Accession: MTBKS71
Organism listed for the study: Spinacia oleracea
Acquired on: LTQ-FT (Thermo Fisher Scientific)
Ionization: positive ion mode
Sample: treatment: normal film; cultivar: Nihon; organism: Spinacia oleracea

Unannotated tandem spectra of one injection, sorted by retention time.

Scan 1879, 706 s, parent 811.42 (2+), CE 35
666.09,23 679.73,38 680.50,43 722.59,18 736.58,100 737.40,14 788.06,16 793.03,6 1065.47,9 1066.46,6 1164.40,20 1165.45,15 1221.48,10 1222.50,8

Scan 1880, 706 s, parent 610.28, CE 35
174.10,4 195.07,19 236.22,9 365.23,14 366.17,5 368.07,12 397.18,95 398.23,23 436.10,14 448.17,100 449.13,21 577.20,25 578.27,8 592.28,4

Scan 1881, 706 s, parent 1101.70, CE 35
339.18,5 372.37,3 391.28,4 485.40,10 486.21,7 504.23,4 607.45,14 647.27,32 665.29,100 891.82,8 892.49,4 1042.81,5 1043.45,17 1083.49,21

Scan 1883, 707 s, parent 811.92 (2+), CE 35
666.21,22 666.93,14 679.91,25 680.55,79 722.78,20 723.57,13 736.71,100 737.44,60 788.52,24 794.05,9 1066.41,12 1165.44,25 1166.42,11 1222.43,14

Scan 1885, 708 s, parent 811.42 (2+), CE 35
666.18,28 679.78,27 680.52,67 722.75,20 727.99,9 736.60,100 737.38,23 788.41,14 793.06,8 1065.47,9 1164.47,16 1165.48,17 1221.46,7 1222.45,12

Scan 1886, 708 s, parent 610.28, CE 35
174.18,4 195.15,19 236.23,9 365.19,15 366.31,7 368.18,9 397.20,96 398.26,29 436.17,14 448.18,100 449.18,26 577.22,25 578.20,9 592.23,3

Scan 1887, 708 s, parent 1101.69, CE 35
339.22,4 485.25,12 486.27,8 607.19,8 632.36,5 647.35,23 665.30,100 745.36,5 834.29,4 891.37,5 892.31,8 988.49,5 1043.31,20 1083.62,21

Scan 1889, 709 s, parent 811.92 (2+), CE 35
666.21,21 666.96,12 680.18,73 680.97,39 722.83,21 728.01,13 736.70,100 737.43,64 788.49,24 793.69,12 1066.36,14 1165.44,27 1166.44,13 1222.45,15

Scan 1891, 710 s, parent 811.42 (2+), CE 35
666.14,24 666.91,10 679.70,30 680.47,68 722.84,27 736.37,51 737.01,100 788.21,21 995.40,8 1066.32,13 1164.45,19 1165.52,27 1221.49,8 1222.41,12

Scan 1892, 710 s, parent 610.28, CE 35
195.15,21 236.13,10 365.20,13 366.31,5 368.15,10 397.20,97 398.32,23 436.09,14 437.16,3 448.16,100 449.20,25 577.23,28 578.23,10 592.28,3

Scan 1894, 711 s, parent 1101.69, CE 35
339.16,5 391.38,6 485.18,16 486.18,11 504.29,7 607.18,17 647.27,21 665.21,100 892.28,6 970.50,6 988.46,4 1042.89,4 1043.54,19 1083.54,24

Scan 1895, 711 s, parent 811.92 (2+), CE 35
666.24,20 667.17,10 680.19,64 680.94,30 723.02,26 728.06,10 736.70,100 737.47,48 788.53,22 1066.39,10 1164.53,11 1165.51,26 1166.49,11 1222.42,14
